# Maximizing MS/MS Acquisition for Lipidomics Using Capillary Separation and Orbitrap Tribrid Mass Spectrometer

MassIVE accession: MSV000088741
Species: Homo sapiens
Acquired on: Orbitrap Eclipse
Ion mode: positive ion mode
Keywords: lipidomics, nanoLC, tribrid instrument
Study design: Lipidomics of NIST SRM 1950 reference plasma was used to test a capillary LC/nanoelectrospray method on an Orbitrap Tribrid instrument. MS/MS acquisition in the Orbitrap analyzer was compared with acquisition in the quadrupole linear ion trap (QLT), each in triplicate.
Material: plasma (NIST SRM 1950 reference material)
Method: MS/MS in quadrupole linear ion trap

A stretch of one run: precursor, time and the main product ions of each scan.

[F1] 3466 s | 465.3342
strong (>30%): 361.9530 361.0990 362.2900 360.0021
medium (5-30%): 430.2720 432.2020 434.3470 97.0711 343.9111 135.0451 225.9900 57.0151 224.0750 90.9700 431.7480 363.3480 342.1760 141.0730 448.0910 133.0640 423.1410 74.0720 370.2500 167.1910 293.3080 225.0820 431.3070 435.4140 167.9200
weak (<5%): 80.8920 340.1640 148.9940 447.0670 437.1070 341.0050 235.9460

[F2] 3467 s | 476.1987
strong (>30%): 372.0751 226.0121 301.9491 239.0161 226.8970 225.0500 223.0160 166.9991 300.0970 298.1350 301.1150 221.0760 239.9711 224.1590 296.0730 148.8910 240.9590
medium (5-30%): 297.2640 371.1860 242.0260 370.2791 150.0980 299.0550 222.2120 168.1421 227.8780 72.9480 316.1690 283.0550 286.8430 169.1390 433.1090 355.9620 415.1381 298.6960 370.8620

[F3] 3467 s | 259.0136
strong (>30%): 217.1091 128.9621 111.1050 54.9210 163.0610 100.9621 214.8951 99.1150 146.9730 56.9140 175.0571 213.0990 157.1581 69.0220 95.1191 185.0151 70.9531 159.0931 142.0780 240.9800 160.9900
medium (5-30%): 231.2701 107.0750 83.1200 131.0840 203.8431 85.0510 200.9711 148.9150 172.9891 143.1100 199.0581 132.8970 123.0730 179.9431 121.1630

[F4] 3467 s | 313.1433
strong (>30%): 139.0650 91.0491 149.0480 202.9731 226.0900 92.0070 56.9980 121.0490 54.9490 80.9960 149.9840 70.9520
medium (5-30%): 227.0420 184.9710 93.0000 225.0621 150.9000 111.0740 97.1120 69.0310 255.1200 105.0660 131.1230 95.0590 157.0180 55.8950 297.2020 229.1161 222.9590 102.0480 107.0451 241.0081 158.9690 187.0231 79.0021 189.1260

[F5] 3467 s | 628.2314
strong (>30%): 225.0690 241.0920 240.0591 223.1870 371.1570 239.0141 354.8251 226.9660 296.0301 301.0160 229.1341 355.1390 221.0301 221.8920 298.0240 150.9671 299.2440 297.1490 296.7910 149.0771
medium (5-30%): 300.2110 168.8610 302.2970 356.9030 287.0740 90.9690 280.9260 168.0361 549.7750 315.0120 222.7950 611.7090 302.9330 368.7570 430.1351 540.7990

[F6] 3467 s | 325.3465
strong (>30%): 56.8980
medium (5-30%): 71.0581 109.0111 68.9550 110.9810 91.0120 97.1000 162.9490 127.1081 154.9380 84.9700 83.0681 265.0641 123.1101 279.1810 145.0361 247.2781 219.1070 251.2560 59.0231 195.0761 142.9710 66.9790 111.9280 177.2091 92.9041 225.0240 191.2300 147.1450 297.1501 137.1671 262.2510 208.1991 283.1721 116.1360 116.9560

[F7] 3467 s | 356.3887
strong (>30%): 285.9530 73.0220 90.9580 249.2370
medium (5-30%): 284.8300 73.9950 56.9900 91.9891 160.9720 85.0010 71.0530 210.0120 111.1051 69.0390 176.9670 175.0551 285.1830 165.1680 292.1591 268.8891 118.1140 87.8841 269.9971
weak (<5%): 99.0290 304.2110 328.0940 298.0831 278.1671 87.0771 340.0741 320.8630 183.0921 114.9740 303.1690 338.2680 58.0400

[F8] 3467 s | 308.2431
strong (>30%): 101.0191 58.9561 72.9101 56.9810
medium (5-30%): 89.0220 115.0741 99.1110 120.9330 291.1520 129.0031 170.9280 91.0120 248.0370 172.9620 117.1430 136.1020 208.2450 54.9280 235.9070 83.0111 147.0570 156.9860 267.2910 222.0590 69.9260 185.0441 272.9850 192.8901 243.8000 111.8790 254.8871 249.1501 167.0370 229.8720 264.3320 244.2801

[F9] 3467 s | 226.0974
strong (>30%): 55.0111 83.0820
medium (5-30%): 73.0500
weak (<5%): 56.9471 95.0710 68.9580 100.0910 84.8980 209.1820 97.0311 121.0870 107.0760 135.0930 109.0991 139.1361 125.0210 71.0250 171.1690 80.9510 42.9060 120.1230 145.0961 123.0840 105.0500 148.9241

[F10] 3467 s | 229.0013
strong (>30%): 100.0040 89.0980 101.0410 68.9681 183.9861 108.1270 115.1110 108.9410 202.0081 110.9020 153.1070 113.1131 56.0771 148.0470 141.9540 54.9950
medium (5-30%): 155.9990 211.9951 96.9051 114.0780 148.8180 126.9370 69.9400 170.2071 71.9271 220.1360 84.8940 138.0820 107.0580 123.9740 191.7861 150.8570 121.9491 95.9730 134.9500 42.9340

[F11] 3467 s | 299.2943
strong (>30%): 56.9771 280.9150 229.0110 283.1620 83.0811
medium (5-30%): 227.0231 110.9740 69.0150 257.1141 54.9710 161.0810 282.7980 241.0941 84.8640 158.0510 238.8990 101.0990 284.9491 81.0560 240.1990 116.9650 67.0200 142.9290 90.9851 210.9400 196.9520 148.8691 97.1191 119.0190 228.1250 152.8980 127.1601 72.9330 239.8710 189.1451 137.0581

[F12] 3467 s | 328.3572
strong (>30%): 239.0211 221.0700 225.0840
medium (5-30%): 98.9890 90.9380 85.0821
weak (<5%): 57.0190 72.9941 111.0810 229.1690 70.9061 68.9350 232.9460 222.8700 206.0510 154.0810 234.0361 151.9690 54.9941 268.0811 215.8120 188.8770 58.9530 238.2970 311.2251 67.0400 237.9010 226.8190 154.9831 141.9870 176.8191 113.8970 86.0730 263.0850 294.9150 275.0301

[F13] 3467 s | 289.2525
strong (>30%): 57.0110 58.9501 95.1231 121.0881
medium (5-30%): 68.9470 203.1510 231.0621 109.1370 135.1741 147.1020 101.1001 81.0860 105.0021 151.0971 97.0770 107.0540 196.9291 272.9710 71.1030 179.1270 125.1270 163.1280 111.1120 212.7990 93.0971 245.1510 177.1410 165.0980 263.0130 122.9110 66.9080 156.8560 191.1420 202.2180 139.1700 249.1970

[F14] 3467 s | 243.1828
strong (>30%): 102.0390 113.1040 159.1691 56.9961 149.0371 81.0310 142.9951 186.9331 215.1111 88.0950 116.8381 171.0181 156.9190 113.8740 121.0590 225.8540 69.0521 105.0580 145.0780 95.0690 161.0210 85.0791 122.9730
medium (5-30%): 165.1880 201.1000 134.9340 118.8881 172.8750 71.0281 67.0121 109.0500 142.1100 97.0431 131.0180 225.1930 177.8720

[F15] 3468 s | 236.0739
strong (>30%): 56.9840 218.9590 180.0890 95.0061
medium (5-30%): 141.0171 103.9550 179.1020 105.0210 56.0361 101.0800 175.1690 121.0421 77.0700 133.0431 102.0500 135.1021 217.9000 158.9600
weak (<5%): 176.1650 162.1190 143.0690 81.0610 151.0920 68.9560 82.9671 190.1420 122.0161 74.0000 194.1520 112.9881 122.9331 191.9460 197.9050 139.0400 120.0130 98.9810

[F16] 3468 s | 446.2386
strong (>30%): 99.0461 359.9601
medium (5-30%): 358.9520 72.9940 91.0410 204.0730 203.1131 149.0351 167.0100 342.0380 205.1751 92.0070 326.0100 224.9610 74.0011 167.9420 209.0180 269.2180
weak (<5%): 226.0551 185.9771 140.1821 344.1330 150.1110 222.9920 185.1280 340.9141 139.1760 72.0550 360.9450 357.1520 239.9180 341.3940 80.9600 241.1660 356.0651 319.0870

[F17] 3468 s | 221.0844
strong (>30%): 149.0060
medium (5-30%): 90.9980 73.0020 93.0151 75.0770
weak (<5%): 121.0680 95.0431 135.0260 176.9530 56.9391 205.0990 109.0760 92.0031 84.9780 58.9970 107.1160 105.0851 83.0090 89.0080 123.0770 153.0740 68.9830 208.7971 97.0720 209.1040 98.9840 73.9780 62.9100 147.1890 81.0190 158.8460 111.0771 194.9681 125.0470 210.8451 54.9710

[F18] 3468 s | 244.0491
strong (>30%): 159.8790 83.0301 55.0490 112.0500 215.9820
medium (5-30%): 84.9630 73.0051 157.9550 213.9230 129.9500 132.0300 226.0461 188.0271 103.0201 234.0540 57.9510 161.9790 116.8881 141.9270
weak (<5%): 169.8060 170.1070 185.8331 168.0370 115.9490 133.9850 177.9091 231.8091 114.0831 202.1291 160.9280 183.9270 232.1660 57.0010 148.8360 125.0790 101.9761

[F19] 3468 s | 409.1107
strong (>30%): 270.9920 229.0150
medium (5-30%): 210.9011 330.9440 345.1140
weak (<5%): 244.0151 267.9280 349.7660 304.8580 349.3650 182.1640 57.0050 288.9950 363.0191 244.9010 348.7561 281.0660 101.0620 257.1110 228.0770 203.0961 230.8460 71.0460 317.1811 127.1690 85.0550 114.1500 102.0201 168.8400 291.9520 185.2380 247.2660 207.2040 202.1320 275.0231 296.3570

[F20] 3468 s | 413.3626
strong (>30%): 301.1470 71.0290 84.9840 170.9600 100.1380 57.0291 202.1230 183.0320 86.9220 129.0230 280.8080 54.9661
medium (5-30%): 385.4590 315.1671 213.2170 353.0930 189.0690 111.0701 204.1390 395.2071 147.1271 96.9690 292.8951 227.2080 316.7550 332.8640 269.3360 102.0131 149.1681 175.0120 161.0740 329.2700 285.2710 360.1970 367.4010 298.0430

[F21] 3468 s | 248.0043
strong (>30%): 163.9670 225.0680 219.9331 99.0650 161.8361
medium (5-30%): 115.1050 133.9811 213.0660 149.0460 188.1870 121.0380 177.2010 116.0910 111.9860 212.2220 217.8271 57.0470 189.9460 107.0041 129.0690 145.1680 54.9860 120.1121 169.1820 153.0720 117.1230 122.1411 204.1850 147.0770 129.8881 58.0460 237.9590 191.9211 229.9431 183.9810 174.0670

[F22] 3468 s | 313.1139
strong (>30%): 91.0080 54.9341 225.1351 92.0770 148.9490 81.0680
medium (5-30%): 149.9550 99.1250
weak (<5%): 225.9810 56.9300 153.0840 83.0690 107.0541 228.0530 242.0741 124.9740 78.9800 85.0880 97.0900 100.0720 64.9391 111.1040 227.0740 74.0270 223.0910 224.0090 73.0751

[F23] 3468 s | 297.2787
strong (>30%): 226.9680 225.0141
medium (5-30%): 72.9380 229.0620 54.9420 91.0140 226.0700 283.1010 97.0670 56.9560 81.0760 281.0190 68.9670 83.0540 71.0970 75.0121 93.0861
weak (<5%): 95.1080 85.1190 99.0260 111.1380 58.9830 139.1391 149.1100 163.1390 86.8960 215.0111 213.0311 136.9851 266.7810 219.2531 107.0961 91.9680 173.0910 273.9950 228.1471

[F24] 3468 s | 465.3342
strong (>30%): 362.9861 360.9040 433.0660 361.9770
medium (5-30%): 119.8630 354.2760 406.1940 216.8970 102.1381 191.1710 237.8130 344.9500 447.9820 431.2340 414.2291 449.1270 364.1470 360.3790 89.0370 377.4351 112.1240 342.8241 346.6910 449.4481 345.2610 343.7580 234.8600 388.9520 142.9880 334.0520 266.3170 71.9990 452.0901 73.0300 179.0180 323.1051

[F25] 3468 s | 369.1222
strong (>30%): 285.9901 91.0780 72.8830 129.0370 111.0270 284.9680 355.8381 101.0580
medium (5-30%): 130.0620 146.9781 112.0100 302.0901 356.1640 56.9780 102.0090 71.0910 92.0540 73.9991 167.9900 148.9380 269.8980 301.1790 150.9480 149.9370 300.1230 166.9481 148.0361 168.9081 270.1991 284.1580 75.0430 72.0270 151.9030 268.9630 54.9491
weak (<5%): 300.8010

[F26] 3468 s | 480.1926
strong (>30%): 223.1200 227.1200 241.0390 301.0061 166.9930 371.0641 299.0211 303.1811 91.0300 228.8770 225.1721 229.1780 148.9490
medium (5-30%): 242.2750 267.9860 240.1201 297.1431 301.8290 226.7750 358.7890 373.0911 338.8580 168.9571 189.0010 409.3290 356.9300 314.9301 243.0320 85.8900 223.9680 346.0260 439.1080 222.1520 307.0640 149.8500 202.8321

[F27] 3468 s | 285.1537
strong (>30%): 159.9240 216.0090 141.9520 99.0430 143.0850
medium (5-30%): 144.0371 56.9010 89.0751 88.0830 62.9161 243.9961 269.0940 160.8600 54.9250 117.0010 111.9600 71.0981 214.0121 95.0070 68.9990 109.0591 266.9690 232.0820 257.0641 178.0220 241.1741 271.0240 171.8760 130.0800 113.0371 187.8440 170.1980 169.8880 212.9510 67.0151 157.8910

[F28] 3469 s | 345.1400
strong (>30%): 345.1451 222.1330
medium (5-30%): 214.9801 203.9650 327.9030 83.0750 326.9800 211.1381 72.9881 327.3200 110.9200 137.0840 300.9720 184.9780 283.1790 147.0450 94.9430 243.2080 88.0281
weak (<5%): 175.0540 135.0421 84.9771 232.8110 202.8170 100.9030 238.2060 102.0940 66.9600 198.2310 233.1591 123.1630 151.0550 85.9950 149.0741 221.0831 177.1291

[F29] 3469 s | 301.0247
strong (>30%): 241.8770 214.9330 283.1111
medium (5-30%): 259.9971 216.0090 254.9650 113.1211 213.0660 54.9740 210.9690 125.9410 109.0191 256.9171 159.0291 173.0640 99.0290 123.1291 131.0221 86.0511 226.9571 218.8361 247.0600 182.0551 104.9370 160.0340 71.0720 171.0640 242.2771 119.1080 285.0871 149.1431 110.9660 251.1490 272.9580 69.0051 200.9381

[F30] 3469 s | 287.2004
strong (>30%): 99.1070 161.9900 111.1510 217.9611 69.0520 54.9600
medium (5-30%): 171.9350 162.9950 161.0180 81.0101 269.0351 82.9080 263.8900 245.9140 173.8390 147.0270 57.0080 64.9511 125.0060 159.1741 62.9520 225.1540 215.1020 230.9911 117.0680 174.9561 97.0330 85.0070 270.9111 73.0880 227.0001 220.1480 160.0580 241.2220 190.0121 163.7941
